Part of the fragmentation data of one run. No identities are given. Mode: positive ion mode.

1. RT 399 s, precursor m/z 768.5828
67.0535;13, 86.0970;14, 95.0492;18, 137.1349;20, 146.9816;46, 164.0047;13, 184.0767;17, 201.1658;18, 267.2678;23, 341.3069;25, 342.3068;16, 361.2721;26, 563.5405;12, 585.4739;15, 585.5306;12, 627.5349;347, 628.5394;62, 686.4390;19, 709.5139;145, 768.5887;999

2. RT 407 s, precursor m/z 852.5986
237.1080;26, 793.5136;64, 852.5872;999

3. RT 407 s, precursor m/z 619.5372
81.0696;131, 123.1146;137, 180.1446;145, 245.2281;123, 263.2391;340, 322.2430;72, 336.2564;51, 337.2696;85, 339.2912;171, 341.3079;45, 461.3504;51, 463.3788;55, 527.4667;61, 601.5127;354, 601.5799;92, 602.5211;217, 619.5312;999

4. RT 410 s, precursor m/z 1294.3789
73.0469;126, 221.0792;121, 223.0666;112, 266.9937;84, 281.0519;471, 282.0528;114, 341.0209;68, 355.0693;999, 356.0757;101, 369.1234;134, 371.0996;976, 389.1098;22, 415.0311;106, 429.0872;755, 430.0875;409, 434.9794;42, 445.1207;616, 446.1198;95, 503.1077;178, 519.1311;146, 577.1190;181, 815.2099;93

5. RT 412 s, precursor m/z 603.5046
347.2579;702, 569.5295;999

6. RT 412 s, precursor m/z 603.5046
324.2605;999, 385.3210;277, 417.2103;281, 586.5547;671

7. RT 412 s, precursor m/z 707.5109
101.1135;446, 177.0940;145, 185.0815;67, 221.0638;158, 236.1721;111, 321.1692;84, 431.2202;208, 707.5013;999

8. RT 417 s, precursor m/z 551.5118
67.0528;28, 71.0852;45, 85.1014;102, 239.2332;45, 283.1708;37, 551.5042;999

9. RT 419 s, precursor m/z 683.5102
81.0355;29, 83.0837;130, 252.2449;108, 445.2720;81, 683.5001;999

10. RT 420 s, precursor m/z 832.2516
73.0473;101, 86.0961;30, 111.1151;33, 184.0739;371, 207.0345;93, 221.0848;524, 281.0501;455, 295.1023;79, 341.0164;162, 352.2727;52, 355.0701;999, 356.0693;116, 415.0373;86, 416.0338;42, 429.0864;117, 446.1276;23, 489.0566;69, 503.1039;124, 517.4233;24, 521.4573;21, 523.4684;34, 616.4987;22, 652.6274;27, 670.6309;49, 832.2453;89

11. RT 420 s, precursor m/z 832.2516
73.0475;121, 159.1356;46, 184.0736;199, 185.0739;10, 221.0843;79, 281.0496;111, 341.0211;33, 355.0694;470, 356.0705;38, 369.1234;35, 415.0379;75, 416.0348;28, 429.0875;74, 445.1149;20, 503.1090;106, 504.1004;12, 533.4056;10, 545.4537;17, 670.6299;35, 797.6545;18, 832.2393;999

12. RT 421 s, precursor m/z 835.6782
73.0470;114, 99.1148;77, 146.9818;122, 184.0720;688, 185.0770;69, 209.0302;57, 221.0856;148, 222.0858;98, 223.0794;71, 268.9913;39, 281.0532;197, 282.0498;88, 283.0562;58, 297.0970;72, 342.0167;57, 355.0688;122, 356.0708;103, 357.0692;226, 358.0709;119, 523.4578;66, 578.1319;55, 612.6088;59, 652.5957;161, 653.5963;64, 776.5886;422, 777.5903;101, 777.6311;62, 835.6705;999

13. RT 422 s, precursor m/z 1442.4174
73.0494;71, 147.0658;106, 221.0842;171, 222.0876;56, 223.0639;82, 266.9996;86, 281.0515;498, 295.1035;83, 297.0769;75, 341.0167;336, 355.0692;707, 356.0757;75, 369.1234;43, 371.1011;999, 429.0872;637, 430.0851;24, 445.1184;536, 446.1194;65, 503.1063;188, 519.1367;74, 815.2174;52, 873.1819;29, 1037.2615;31

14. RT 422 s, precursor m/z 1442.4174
149.0435;118, 281.0484;515, 355.0714;999, 371.1002;615, 429.0892;601, 445.1202;296, 503.1134;165, 519.1281;69, 577.1315;230, 587.5078;27, 889.2371;113

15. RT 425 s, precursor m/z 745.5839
71.0874;55, 89.0602;147, 133.0860;50, 172.1023;54, 184.0733;91, 371.1075;36, 605.5516;66, 745.5747;999

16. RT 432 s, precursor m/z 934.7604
105.0724;187, 225.1609;146, 267.2057;184, 281.1900;141, 284.2055;132, 293.2263;208, 303.2304;198, 353.2676;234, 573.4838;685, 575.5023;169, 587.4636;242, 589.4808;194, 590.4821;192, 600.5031;153, 603.5312;168, 613.4868;146, 615.4992;386, 637.4836;509, 638.4915;199, 639.5017;166, 661.4810;607, 747.4939;155, 802.6582;160, 819.6483;325, 899.7072;619, 899.7719;160, 917.7173;343, 934.7473;999

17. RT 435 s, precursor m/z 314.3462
104.0700;171, 296.3347;37, 314.3422;999

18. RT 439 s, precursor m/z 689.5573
121.0501;759, 164.9230;467, 369.3501;999, 456.2969;761

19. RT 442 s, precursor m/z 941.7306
172.1283;35, 182.1059;37, 255.1735;44, 275.2654;37, 293.2261;97, 312.2306;23, 331.2562;48, 367.2204;56, 506.4360;44, 548.4794;67, 577.5220;101, 596.4601;85, 597.4796;43, 598.4838;114, 599.5035;34, 613.4788;114, 622.4891;81, 624.5087;53, 627.5190;46, 629.5485;49, 646.4952;118, 647.4935;81, 651.5257;46, 672.4958;93, 675.5820;26, 687.4967;42, 907.7740;43, 941.7214;999

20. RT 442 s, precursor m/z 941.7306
119.0852;40, 133.1001;52, 287.2350;64, 314.2792;120, 342.2106;122, 415.2780;79, 561.1123;57, 578.5238;70, 595.4710;71, 598.5015;71, 602.5125;26, 614.4810;75, 616.5109;49, 622.4778;72, 625.5032;77, 648.5015;76, 711.5509;108, 941.7225;999

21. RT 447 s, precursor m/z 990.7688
105.0699;370, 149.1296;126, 201.1650;247, 275.2405;100, 601.5254;70, 627.5290;112, 629.5551;118, 644.4713;69, 645.4778;242, 645.5308;80, 990.7584;999

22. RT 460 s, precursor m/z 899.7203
67.0531;159, 81.0689;23, 95.0853;65, 121.0508;71, 245.2221;76, 261.2178;72, 275.1954;45, 291.2359;83, 575.4859;27, 599.4932;26, 600.5023;99, 601.5115;219, 602.5198;245, 602.5734;52, 604.5029;59, 619.4720;37, 621.4811;61, 624.5006;19, 882.7407;62, 899.7098;999

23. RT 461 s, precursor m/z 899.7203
263.2498;15, 598.4972;51, 600.5055;62, 600.5756;88, 601.4976;37, 602.5131;105, 604.5276;40, 882.7465;105, 883.7418;25, 899.7101;999

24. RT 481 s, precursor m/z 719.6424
147.1157;121, 175.1440;331, 203.1779;150, 217.1962;46, 257.2273;119, 369.3528;999, 370.3555;404, 719.6335;315

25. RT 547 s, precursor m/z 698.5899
83.0862;582, 85.1021;629, 104.9983;934, 111.1187;655, 256.1966;648, 342.3131;690, 357.2889;396, 429.3050;999, 443.1342;334

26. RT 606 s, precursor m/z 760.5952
184.0734;999, 645.0176;137

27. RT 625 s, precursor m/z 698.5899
89.0611;999, 97.1025;609, 105.0023;174, 107.0187;254, 111.1147;426, 125.1338;704, 159.0126;368, 357.2769;282, 369.1210;227, 639.4946;173

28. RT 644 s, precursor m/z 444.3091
253.1277;248, 348.3193;999

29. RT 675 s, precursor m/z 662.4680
121.0509;138, 161.0446;166, 310.9237;406, 511.2263;178, 551.3274;999, 607.3925;540

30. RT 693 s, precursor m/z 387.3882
91.0533;744, 296.3316;999, 325.1726;96

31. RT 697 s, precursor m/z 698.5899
71.0860;237, 89.0575;105, 97.0994;376, 105.0004;999, 107.0474;438, 250.9879;205, 349.2543;319, 357.1473;245, 375.2934;198, 411.2925;113, 429.3035;147, 453.3587;144, 467.3827;51, 564.2753;208

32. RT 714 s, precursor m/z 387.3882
65.0363;139, 91.0541;999, 231.1405;39, 296.3302;511

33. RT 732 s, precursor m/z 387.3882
91.0538;999, 296.3323;932, 387.3860;111

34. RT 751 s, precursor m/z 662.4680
607.3932;999, 645.3271;129, 662.4587;242

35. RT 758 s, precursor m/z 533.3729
250.9860;142, 260.1584;109, 497.5031;43, 533.3661;999

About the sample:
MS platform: 6560 Q-TOF LC/MS
Study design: Untargeted LC-HRMS lipidomics platform applied to zebrafish liver tissue.
Run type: pooled QC
Title: Lipidomics of zebrafish liver tissues
